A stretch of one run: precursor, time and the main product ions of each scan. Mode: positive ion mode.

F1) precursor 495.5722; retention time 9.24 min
mass: 88.0476 98.9843 101.0978 116.9934 158.9693 242.2897 270.3107 435.3633 436.3764 457.3409 492.5529 493.2229 493.5516 495.5680
Abund: 2 44 2 5 3 2 5 12 3 9 4 2 5 100

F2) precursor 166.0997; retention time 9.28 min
mass: 107.0592 124.0866 125.0732 126.0574 126.1125 148.0867 166.0967
Abund: 4 67 3 3 3 4 100

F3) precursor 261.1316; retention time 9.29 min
mass: 124.0921 126.0303 161.8981 192.9409 203.1289 231.0950 232.1076 245.0939 248.9272 259.2753 261.1290
Abund: 7 6 13 7 12 7 5 5 12 8 100

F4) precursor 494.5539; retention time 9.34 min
mass: 98.9829 157.1305 162.9098 267.1681 268.3033 293.2130 295.2736 375.2138 399.3097 435.3633 436.3589 457.3524 492.5067 492.5500
Abund: 100 9 8 17 17 8 7 7 9 7 22 15 7 29

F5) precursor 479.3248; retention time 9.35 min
mass: 98.9847 99.1143 101.0704 116.9945 124.0820 155.0309 245.2207 249.1418 267.1663 267.1853 333.1341 416.3044 435.3648 479.3196
Abund: 100 10 7 15 8 9 9 7 10 10 8 7 15 83

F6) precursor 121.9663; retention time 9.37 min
mass: 97.0728 121.9663
Abund: 4 100

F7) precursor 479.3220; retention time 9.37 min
mass: 98.9839 116.9970 178.1648 253.1563 253.8249 267.1684 268.0918 283.2841 359.2216 435.2737 435.3595 436.3632 441.1203 479.3260
Abund: 100 6 5 6 4 13 6 7 5 4 19 5 4 90

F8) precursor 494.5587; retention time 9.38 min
mass: 98.9846 116.9937 212.1953 242.2753 245.1528 267.1684 286.9821 327.1408 435.3604 436.3671 492.3824 492.4568 492.5445 494.5656
Abund: 13 1 1 1 1 2 1 1 3 1 1 1 4 100

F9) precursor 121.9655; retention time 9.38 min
mass: 80.9420 96.0786 100.9517 103.9563 121.9663
Abund: 11 15 16 10 100

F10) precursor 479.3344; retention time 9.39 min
mass: 98.9843 124.9406 181.0878 253.0463 267.1658 283.2779 299.2082 311.1525 312.7825 325.6851 340.9812 435.3696 461.2083 476.3322
Abund: 100 11 6 6 13 5 8 6 6 6 7 12 6 6

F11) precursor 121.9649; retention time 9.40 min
mass: 92.3259 121.9648
Abund: 9 100

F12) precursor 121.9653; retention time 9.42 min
mass: 82.0640 83.0599 108.9470 121.9654
Abund: 4 5 6 100

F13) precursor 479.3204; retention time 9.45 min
mass: 85.1035 98.9837 116.9906 124.9360 140.1069 177.1235 242.1128 256.2565 267.1707 309.1290 311.1368 359.1681 435.3633 479.3232
Abund: 4 98 6 10 4 3 3 3 10 4 6 5 5 100

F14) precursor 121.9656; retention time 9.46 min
mass: 113.9626 121.9662
Abund: 4 100

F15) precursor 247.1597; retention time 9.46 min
mass: 80.9474 124.0870 125.0872 130.0277 131.0880 148.0814 154.0701 184.0616 205.0684 206.1411 232.0324
Abund: 5 100 7 7 7 5 7 8 6 11 6

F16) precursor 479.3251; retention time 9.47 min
mass: 98.9852 113.1339 116.9952 124.9370 205.9884 256.2654 267.1732 285.1951 311.1063 311.1284 421.4018 435.3556 437.3752 479.3244
Abund: 36 5 7 9 5 5 8 7 6 8 6 7 5 100

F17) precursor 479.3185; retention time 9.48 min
mass: 87.0434 98.9835 123.1237 140.9732 149.0449 156.9903 302.2889 310.2661 357.1887 435.3599 437.3786 459.2724 477.2862 477.3274
Abund: 10 100 7 7 6 7 11 6 6 22 6 6 6 11

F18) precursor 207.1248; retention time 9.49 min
mass: 84.0455 122.0836 125.0881 147.0959 148.0849 150.0677 163.0845 164.0925 165.1140 166.0955 166.1153 191.0880 207.1220
Abund: 7 8 7 9 29 13 6 7 75 9 7 6 100

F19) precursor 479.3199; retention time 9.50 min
mass: 98.9841 116.9958 124.9366 130.0428 213.0886 240.1539 267.1669 311.3055 343.2262 346.8122 435.3567 437.3645 477.2517 479.3244
Abund: 43 5 6 4 3 3 6 3 3 3 6 3 3 100

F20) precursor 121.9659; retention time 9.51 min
mass: 80.9406 83.0595 121.9645
Abund: 2 5 100

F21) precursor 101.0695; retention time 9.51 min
mass: 100.0749 101.0713
Abund: 14 100

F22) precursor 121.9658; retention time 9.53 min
mass: 105.0701 121.9645
Abund: 4 100

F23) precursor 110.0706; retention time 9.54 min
mass: 89.8080 110.0715
Abund: 7 100

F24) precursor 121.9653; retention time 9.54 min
mass: 82.0634 105.0279 120.0501 121.9655
Abund: 4 3 4 100

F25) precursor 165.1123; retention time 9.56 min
mass: 83.0599 84.0447 122.0942 123.0929 124.0868 125.0820 133.8341 147.0935 148.0885
Abund: 13 4 5 7 100 7 6 5 15

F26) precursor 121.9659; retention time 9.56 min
mass: 98.9487 103.9553 121.9657
Abund: 3 5 100

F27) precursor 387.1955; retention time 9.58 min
mass: 80.9497 91.0496 168.0357 189.0233 218.9336 232.0810 295.1959 322.3070 338.3441 341.1960 342.1927 371.2304 385.2534 387.1982
Abund: 5 5 3 4 5 3 4 3 4 15 3 4 33 100

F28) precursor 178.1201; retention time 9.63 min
mass: 139.0713 146.0883 150.1037 151.0961 178.1226
Abund: 6 5 4 8 100

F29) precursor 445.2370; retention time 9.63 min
mass: 117.0908 121.0643 203.2309 206.8886 225.0451 316.9753 331.0692 369.2199 378.3189 399.3217 443.2884 443.3339 443.3951 445.2400
Abund: 9 7 8 6 6 8 7 7 6 6 18 100 10 77

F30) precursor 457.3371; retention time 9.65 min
mass: 80.9449 101.0657 101.0977 162.9923 272.7493 289.0138 289.1488 291.9854 309.1255 322.9650 353.2259 389.2538 437.3683 457.3416
Abund: 8 5 6 8 6 7 9 5 6 6 5 6 5 100

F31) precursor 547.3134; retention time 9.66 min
mass: 211.0357 298.3446 311.1246 311.2790 330.8553 340.8376 343.2144 376.9305 479.3260 480.3311 499.3631 544.3836 545.3552 545.4067
Abund: 6 6 5 10 7 5 5 5 100 26 8 6 17 10

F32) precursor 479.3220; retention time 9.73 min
mass: 98.9828 111.1169 114.9813 124.9373 256.3057 267.1692 268.1735 311.1395 312.1354 316.8386 345.0095 406.9258 477.3437 479.3240
Abund: 14 1 2 3 1 7 2 6 4 1 1 2 3 100

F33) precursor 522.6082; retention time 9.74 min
mass: 87.0589 88.9522 190.9038 191.0175 216.9091 305.8103 354.9846 378.3922 463.2716 478.9558 479.3219 480.3220 520.2044 520.5874
Abund: 12 14 22 15 14 13 14 13 24 17 100 47 16 34

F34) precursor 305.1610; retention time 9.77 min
mass: 87.9768 91.0539 116.9899 134.0744 168.0369 174.1162 190.0195 197.1065 212.2388 236.9000 244.1316 245.0618 303.1463
Abund: 32 53 47 47 29 54 32 36 98 27 31 37 100

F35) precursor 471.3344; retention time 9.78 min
mass: 81.0710 83.0837 118.0780 147.0127 304.9628 387.9947 444.3755 450.9690 468.4102 468.5445 469.3015 469.3490 469.4245 469.5377
Abund: 18 14 14 14 17 24 17 20 15 100 19 14 24 21

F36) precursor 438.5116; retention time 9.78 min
mass: 98.9850 100.9882 113.1305 116.9931 119.0026 170.0366 211.0419 267.1737 270.9815 337.1979 379.0072 380.2415 394.2234 421.3579
Abund: 100 10 5 3 7 5 4 4 5 3 4 4 4 5

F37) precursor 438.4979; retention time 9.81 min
mass: 85.1027 98.9841 116.9941 169.0348 199.1678 215.2564 227.1998 233.0280 254.9416 259.1590 382.9659 423.2758 433.7089 438.5031
Abund: 3 100 3 4 3 3 8 4 4 4 5 4 4 100

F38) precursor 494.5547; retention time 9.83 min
mass: 80.9760 90.9775 98.9827 158.9682 187.0344 199.0914 200.1048 267.1591 283.1714 436.3864 457.3513 474.5780 489.7977 492.5894
Abund: 22 19 100 16 30 19 25 20 16 17 15 20 19 18

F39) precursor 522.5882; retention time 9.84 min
mass: 81.0304 87.9745 90.9773 133.0879 203.1439 286.1046 311.2904 467.2191 479.3225 480.3323 506.5320 519.5617 520.5529 520.6027
Abund: 8 8 10 14 8 8 11 8 100 25 8 11 10 15

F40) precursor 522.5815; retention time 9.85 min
mass: 98.9816 139.0784 229.1418 235.9170 248.8645 270.3209 443.0313 449.1770 454.9733 463.3372 479.3193 480.3405 519.5923 520.5812
Abund: 16 13 13 13 15 12 13 11 11 11 100 23 12 33

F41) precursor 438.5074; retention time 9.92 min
mass: 98.9832 100.9881 101.9946 116.9946 117.0915 211.0392 227.9554 241.1041 267.1660 268.1914 273.0760 279.0533 379.2012 438.5015
Abund: 68 3 3 9 3 3 3 3 4 3 3 4 4 100

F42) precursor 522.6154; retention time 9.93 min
mass: 80.9474 151.0374 183.2118 184.8932 284.9633 311.1339 479.3296 480.3362 481.3376 507.5248 513.8096 519.5825 520.5276 520.5764
Abund: 10 12 14 13 10 11 100 15 12 13 10 10 13 61

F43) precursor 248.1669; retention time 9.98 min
mass: 80.9472 84.0640 107.0574 124.0861 125.0876 145.9156 148.0851 149.0900 165.1098 180.1456 183.1207 190.0182 206.1356 207.1454
Abund: 4 7 6 100 8 5 9 5 9 5 5 6 12 5

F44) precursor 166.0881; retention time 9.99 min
mass: 80.9491 84.0450 84.0610 93.0436 122.0605 122.0836 123.0927 124.0857 124.9526 125.0705 125.0879 137.0856 148.1109
Abund: 5 6 7 4 4 5 11 100 5 14 4 4 5

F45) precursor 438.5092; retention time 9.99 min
mass: 78.9808 98.9841 116.9943 147.0092 195.1681 232.8936 233.0219 242.2774 269.0043 304.1176 365.2280 371.1656 379.2092 436.3929
Abund: 11 100 29 9 11 8 11 14 9 13 11 9 9 9

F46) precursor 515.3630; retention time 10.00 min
mass: 124.0817 177.0743 276.9554 374.9854 380.9919 381.1590 479.3215 498.3677 498.9911 500.4256 512.5032 513.0125 513.3384 513.3760
Abund: 54 56 100 75 46 56 48 48 46 46 73 54 79 54

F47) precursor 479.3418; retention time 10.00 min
mass: 98.9837 116.9949 124.9369 158.9624 168.0036 179.0785 239.0033 243.8055 248.2829 276.2016 299.3037 304.2917 311.1316 329.1415
Abund: 45 14 38 12 13 18 16 12 12 14 18 13 100 15

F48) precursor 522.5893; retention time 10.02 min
mass: 109.0998 193.0962 249.1017 257.1885 263.1491 311.0701 312.1421 479.3272 480.3474 497.3415 503.8571 519.5576 520.5792 522.5969
Abund: 3 2 2 2 2 2 2 12 6 2 2 2 12 100

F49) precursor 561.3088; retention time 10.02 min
mass: 163.0008 183.0604 259.2314 353.2420 376.1144 415.4503 494.9944 519.2395 553.8331 559.1181 559.1584 559.2091 559.3789 559.5283
Abund: 9 9 6 8 8 7 6 10 7 8 12 9 100 28

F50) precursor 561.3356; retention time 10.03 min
mass: 126.0620 159.9614 169.0379 282.2766 285.0366 310.3076 311.2674 479.3225 515.3179 516.3264 519.2130 558.2050 559.3792 559.5172
Abund: 5 5 6 9 6 5 5 8 6 6 7 7 100 24

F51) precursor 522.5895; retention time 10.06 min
mass: 90.9747 216.9296 237.0252 270.3112 282.2778 299.3138 354.2351 354.9752 405.4081 479.3222 480.3329 495.8379 520.5840 522.5969
Abund: 2 2 3 2 2 2 2 2 2 13 6 2 7 100

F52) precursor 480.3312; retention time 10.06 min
mass: 80.9464 89.0579 98.9904 124.9368 172.9775 226.2559 240.2563 261.7944 263.1602 311.1337 451.2175 477.2176 478.5426 480.3312
Abund: 9 10 17 26 11 10 10 10 12 47 9 9 12 100

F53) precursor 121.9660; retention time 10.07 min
mass: 98.9471 103.9534 105.9545 118.9352 121.9651
Abund: 1 1 1 1 100

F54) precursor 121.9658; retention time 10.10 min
mass: 98.9473 103.9607 121.9650
Abund: 2 2 100

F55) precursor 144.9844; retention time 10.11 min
mass: 121.9657 131.9611 144.9815
Abund: 100 12 32

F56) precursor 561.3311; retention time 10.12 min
mass: 124.0850 126.0672 130.1249 158.9650 226.9515 281.2884 310.3068 310.8315 515.3091 558.5147 559.3286 559.3825 559.5194 561.3247
Abund: 4 8 7 5 9 4 5 5 9 5 9 100 36 75

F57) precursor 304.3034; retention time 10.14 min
mass: 91.0546 142.1648 147.0128 155.9628 167.0047 168.0347 184.1115 190.0246 191.0078 212.2319 284.2606 302.2406 302.3027
Abund: 100 53 29 46 30 22 29 30 29 22 25 34 39

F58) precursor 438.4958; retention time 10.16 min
mass: 98.9835 100.9896 139.9915 165.0849 168.9928 190.0181 204.9872 231.9532 297.1696 297.2382 312.9933 373.2252 379.1970 438.5022
Abund: 29 3 3 3 2 3 2 2 2 3 3 3 3 100

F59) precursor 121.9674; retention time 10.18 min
mass: 80.9384 95.0571 121.9658
Abund: 1 1 100

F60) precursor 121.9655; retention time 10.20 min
mass: 80.0492 80.9331 121.9655
Abund: 1 1 100

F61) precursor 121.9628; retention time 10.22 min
mass: 121.0869 121.9658 122.0686 122.0968
Abund: 1 100 1 2

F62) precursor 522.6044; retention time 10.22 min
mass: 124.9369 270.3174 271.3117 342.1922 380.4253 399.3481 408.3500 475.0746 479.3254 482.9853 520.5502 520.5828 520.9517 522.5979
Abund: 3 5 2 3 2 4 2 3 10 3 5 8 2 100

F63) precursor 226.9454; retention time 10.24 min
mass: 90.9771 97.0999 158.9639 172.1011 184.0898 184.2082
Abund: 100 6 45 7 6 6

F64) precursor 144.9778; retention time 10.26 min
mass: 121.9657 131.9611 144.9818
Abund: 100 11 36

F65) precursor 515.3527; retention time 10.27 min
mass: 144.0797 203.0730 287.1275 368.9789 380.2432 429.0612 444.9997 445.2372 452.1108 471.3231 475.9748 513.3372 513.3834 515.3568
Abund: 7 5 4 4 7 5 5 5 6 5 5 8 8 100

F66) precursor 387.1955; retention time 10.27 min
mass: 82.9449 87.9752 90.9728 147.0809 196.0877 205.1885 217.9902 249.2183 281.1706 341.1908 385.2184 385.2553 385.2923 387.1992
Abund: 4 4 4 4 4 4 6 4 6 6 4 26 12 100

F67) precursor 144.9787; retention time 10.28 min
mass: 121.9656 131.9612 144.9816
Abund: 100 11 33

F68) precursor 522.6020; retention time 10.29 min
mass: 82.9484 111.1148 147.1151 195.1022 242.2808 270.3121 452.9905 457.0578 460.7919 479.3225 480.3241 519.3722 520.5840 522.5963
Abund: 2 2 2 3 2 2 2 2 2 18 3 3 8 100

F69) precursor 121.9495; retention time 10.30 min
mass: 90.9365 98.9525
Abund: 97 100

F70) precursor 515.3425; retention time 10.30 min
mass: 90.9753 174.9752 206.0996 237.9695 242.9218 355.2000 366.9653 370.0128 378.9951 413.2083 512.5172 513.4280 513.5031 513.6531
Abund: 98 35 35 52 38 67 52 37 33 50 100 52 65 37

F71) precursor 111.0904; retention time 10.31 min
mass: 97.0089 111.0913
Abund: 5 100

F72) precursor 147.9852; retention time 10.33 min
mass: 123.9638 124.9671 133.9599
Abund: 100 4 11

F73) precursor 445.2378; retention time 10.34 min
mass: 133.0818 226.9478 255.0018 256.2252 264.9348 309.1185 386.1857 399.2470 440.4969 440.8948 443.2414 443.3029 445.2403
Abund: 5 6 3 4 4 5 3 8 7 4 5 36 100

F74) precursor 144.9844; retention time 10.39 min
mass: 121.9655 131.9615 144.9817
Abund: 100 10 23

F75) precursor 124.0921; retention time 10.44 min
mass: 83.0598 96.9684 107.0620
Abund: 100 38 72

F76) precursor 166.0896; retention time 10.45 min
mass: 83.0594 85.0507 123.0893 124.0876 125.0843 148.0875
Abund: 15 6 6 100 9 12

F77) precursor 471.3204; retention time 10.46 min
mass: 186.1177 215.9920 216.9298 222.9723 327.1054 368.3244 424.7383 468.3513 468.4108 468.5375 469.3173 469.3906 469.4306 469.5399
Abund: 20 20 22 23 24 23 29 23 38 100 36 23 28 37

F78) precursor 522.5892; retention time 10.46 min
mass: 104.0094 124.9362 147.0155 171.0593 179.1762 183.0861 197.2233 270.3124 311.3012 479.3272 493.8167 520.4965 520.5724 522.5945
Abund: 3 3 3 3 3 3 3 3 3 6 3 4 10 100

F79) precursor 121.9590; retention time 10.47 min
mass: 82.0669
Abund: 100

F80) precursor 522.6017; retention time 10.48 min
mass: 90.9755 96.9218 155.1174 181.9499 226.9514 298.3387 330.8391 345.0923 377.0061 467.0381 479.3178 481.3442 520.5829 522.5993
Abund: 3 3 3 3 3 3 3 3 5 3 11 3 10 100

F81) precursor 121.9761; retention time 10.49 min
mass: 83.0572 108.9457 115.9656
Abund: 63 74 100

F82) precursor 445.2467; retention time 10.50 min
mass: 158.9658 176.0368 211.0478 255.0095 268.1448 274.9381 285.1289 309.1302 341.1892 399.2379 400.9646 443.1902 443.3025 443.3370
Abund: 11 9 10 10 14 8 9 8 10 17 9 8 46 100

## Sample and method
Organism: Homo sapiens
MS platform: maXis
Study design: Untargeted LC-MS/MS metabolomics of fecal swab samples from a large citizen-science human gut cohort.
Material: feces
Clinical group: unhealthy (not otherwise specified)
Extract: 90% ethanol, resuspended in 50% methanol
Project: AmericanGut3K dataset
MassIVE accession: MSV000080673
